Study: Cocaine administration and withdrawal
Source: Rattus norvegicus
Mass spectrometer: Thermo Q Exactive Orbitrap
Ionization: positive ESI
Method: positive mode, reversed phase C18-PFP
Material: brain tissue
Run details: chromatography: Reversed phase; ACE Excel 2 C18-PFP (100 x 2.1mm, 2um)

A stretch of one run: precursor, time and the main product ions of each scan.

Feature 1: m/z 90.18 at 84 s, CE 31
72.12 100 | 62.18 25 | 61.43 19 | 60.48 3.

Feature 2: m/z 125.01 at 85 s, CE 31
107.09 100 | 82.18 96 | 97.17 91 | 108.15 61 | 96.08 58 | 69.18 53 | 68.30 49 | 81.14 45 | 106.05 41 | 125.12 25 | 84.26 16 | 80.34 13 | 56.85 12 | 79.31 12 | 94.06 11 | 95.13 11 | 83.54 8 | 93.13 5 | 54.27 5 | 70.00 5 | 109.21 5 | 72.17 4 | 76.96 4.

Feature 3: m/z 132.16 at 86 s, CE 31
86.26 100.

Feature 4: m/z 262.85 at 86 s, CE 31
132.16 100 | 230.88 31 | 172.95 12 | 187.04 9 | 86.23 5 | 245.12 4 | 244.08 4.

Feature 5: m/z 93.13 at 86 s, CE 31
77.16 100.

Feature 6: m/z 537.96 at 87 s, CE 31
244.99 100 | 406.91 37 | 406.26 16 | 528.98 15.

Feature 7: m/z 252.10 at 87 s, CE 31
234.07 100 | 206.05 60 | 136.09 40 | 162.08 36 | 192.09 14 | 235.13 11 | 188.03 6 | 207.06 6 | 163.12 4.

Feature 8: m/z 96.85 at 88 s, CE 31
79.18 100.

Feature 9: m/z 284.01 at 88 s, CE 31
152.17 100.

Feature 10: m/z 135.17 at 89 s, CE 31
89.17 100.

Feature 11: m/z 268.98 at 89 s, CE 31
137.19 100.

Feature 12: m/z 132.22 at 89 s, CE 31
86.27 100.

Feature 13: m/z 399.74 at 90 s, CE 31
382.07 100 | 328.31 67 | 367.79 62 | 164.25 32 | 236.98 32 | 326.11 31 | 301.57 29 | 355.45 28 | 250.58 26 | 265.27 23 | 371.92 20 | 381.23 20 | 390.49 20 | 238.26 18 | 236.20 18 | 354.31 18 | 166.29 17 | 154.18 15 | 183.44 15 | 383.30 15 | 341.42 14 | 384.32 14 | 263.20 13 | 235.04 13 | 230.06 13 | 276.13 12 | 302.31 12 | 384.96 11.

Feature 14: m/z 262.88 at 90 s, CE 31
230.97 100 | 243.96 77 | 215.98 66 | 204.11 66 | 186.88 49 | 173.00 46 | 217.01 42 | 245.12 29 | 131.08 20 | 218.02 19 | 132.13 16 | 149.21 10 | 185.14 9 | 171.99 9 | 148.13 9 | 233.77 8 | 246.17 8 | 221.18 8 | 248.87 7 | 152.21 7 | 158.19 7 | 226.14 7 | 205.18 7 | 87.19 7 | 188.19 6 | 234.90 6 | 202.93 6 | 193.11 6.

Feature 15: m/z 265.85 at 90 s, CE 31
191.07 100 | 132.19 50 | 218.98 39 | 250.96 36 | 247.07 32 | 192.14 23 | 248.09 19 | 220.10 13 | 176.12 10 | 234.08 9 | 150.15 9 | 236.98 7 | 135.10 7 | 238.04 5 | 131.06 5 | 134.22 5 | 221.13 4 | 193.10 4 | 249.07 4 | 233.11 4 | 229.05 4 | 201.19 4 | 122.11 4 | 133.15 4 | 202.19 3 | 175.04 3 | 222.19 3.

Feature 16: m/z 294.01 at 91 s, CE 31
276.14 100.

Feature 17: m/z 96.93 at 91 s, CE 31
69.02 100 | 79.14 86 | 55.20 79.

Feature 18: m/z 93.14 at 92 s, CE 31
74.99 100.

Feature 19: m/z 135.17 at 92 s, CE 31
89.10 100.

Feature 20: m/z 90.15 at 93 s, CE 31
72.06 100 | 61.95 55 | 60.95 5 | 73.32 4.

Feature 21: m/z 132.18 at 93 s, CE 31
86.14 100.

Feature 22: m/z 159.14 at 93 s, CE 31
99.14 100 | 100.10 61 | 141.01 21 | 117.12 10.

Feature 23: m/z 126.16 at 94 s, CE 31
109.10 100.

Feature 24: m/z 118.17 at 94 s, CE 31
72.12 100.

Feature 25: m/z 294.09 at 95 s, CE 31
276.15 100.

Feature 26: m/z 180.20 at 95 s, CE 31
137.18 100 | 163.04 63 | 180.20 47 | 134.17 38 | 162.15 32 | 133.10 31 | 135.18 30 | 110.15 15 | 138.20 12 | 165.16 9 | 161.13 6 | 152.22 4.

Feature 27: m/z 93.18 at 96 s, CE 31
75.04 100 | 57.11 13.

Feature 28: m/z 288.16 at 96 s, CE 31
270.15 100.

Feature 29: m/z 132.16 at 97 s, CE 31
86.16 100.

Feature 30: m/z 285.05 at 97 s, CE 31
153.06 100.

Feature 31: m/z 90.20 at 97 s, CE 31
72.11 100 | 62.12 45 | 61.24 20 | 58.15 4.

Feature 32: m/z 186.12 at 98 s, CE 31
169.04 100 | 167.07 85 | 110.11 54 | 168.24 45 | 170.08 40 | 157.10 28 | 123.07 24 | 139.13 19 | 140.18 16 | 151.12 13 | 158.12 10 | 138.33 7 | 143.02 7 | 111.18 7 | 149.15 6 | 150.36 6 | 120.08 6 | 154.01 6 | 126.16 5 | 141.15 5 | 104.04 5 | 95.12 5 | 153.10 5 | 125.02 4 | 186.21 4 | 77.15 3 | 155.04 3.

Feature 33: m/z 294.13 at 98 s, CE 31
276.12 100.

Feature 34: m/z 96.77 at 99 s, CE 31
79.21 100 | 69.20 88 | 55.08 36 | 68.12 13 | 97.09 8 | 67.31 7.

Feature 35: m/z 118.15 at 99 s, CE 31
72.12 100.

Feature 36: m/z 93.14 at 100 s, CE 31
75.04 100 | 57.14 12.

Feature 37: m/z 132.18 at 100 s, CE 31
86.15 100.

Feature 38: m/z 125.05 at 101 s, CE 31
107.18 100 | 69.10 53 | 97.09 28 | 125.16 20 | 81.18 20 | 82.15 18 | 68.10 13 | 96.17 11 | 83.17 10 | 106.01 8 | 93.05 7 | 79.15 6 | 57.19 5 | 108.09 5 | 98.06 4 | 67.07 3 | 95.28 3.

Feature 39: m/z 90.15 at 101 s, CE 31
72.16 100 | 62.15 35 | 61.35 18 | 60.51 4 | 90.04 4 | 71.08 3.

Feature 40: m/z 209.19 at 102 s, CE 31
192.09 100.

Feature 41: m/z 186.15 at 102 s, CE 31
169.07 100 | 167.08 76 | 110.07 53 | 170.02 52 | 168.07 42 | 157.06 28 | 123.20 20 | 140.29 19 | 139.15 14 | 158.20 14 | 151.17 13 | 141.15 12 | 142.96 10 | 142.09 7 | 149.27 7 | 111.14 7 | 138.16 7 | 120.08 7 | 159.18 6 | 155.01 6 | 125.05 6 | 77.13 5 | 154.08 5 | 126.20 5 | 95.09 5 | 150.24 4 | 104.23 4 | 97.02 4.

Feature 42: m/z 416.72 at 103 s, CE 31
209.04 100 | 192.17 30 | 398.97 13 | 400.03 10 | 406.98 8 | 385.05 6 | 287.01 6 | 397.86 5 | 371.19 5 | 253.40 5 | 146.18 5 | 369.85 4.

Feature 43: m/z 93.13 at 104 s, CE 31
75.06 100 | 57.16 14.

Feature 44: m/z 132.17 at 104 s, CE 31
86.15 100.

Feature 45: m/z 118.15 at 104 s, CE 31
72.13 100.

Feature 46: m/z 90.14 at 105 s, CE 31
72.12 100 | 62.10 35 | 61.43 28.

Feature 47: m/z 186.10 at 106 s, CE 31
167.04 100 | 169.00 85 | 110.18 46 | 168.09 43 | 170.04 28 | 157.10 24 | 158.06 23 | 139.16 20 | 140.11 16 | 123.22 15 | 151.07 12 | 149.23 8 | 126.12 8 | 138.18 7 | 143.14 7 | 141.21 5 | 153.07 4 | 111.08 4 | 120.11 4 | 142.27 4 | 125.17 4 | 127.16 4 | 104.12 4 | 102.14 3 | 154.03 3 | 95.20 3.

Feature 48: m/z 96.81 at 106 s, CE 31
79.16 100 | 69.12 78 | 55.17 37 | 97.13 10 | 67.30 9.

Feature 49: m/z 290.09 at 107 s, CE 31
272.16 100 | 171.17 3.

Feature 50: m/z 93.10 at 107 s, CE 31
75.06 100 | 57.05 11.

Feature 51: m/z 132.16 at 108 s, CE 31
86.14 100.
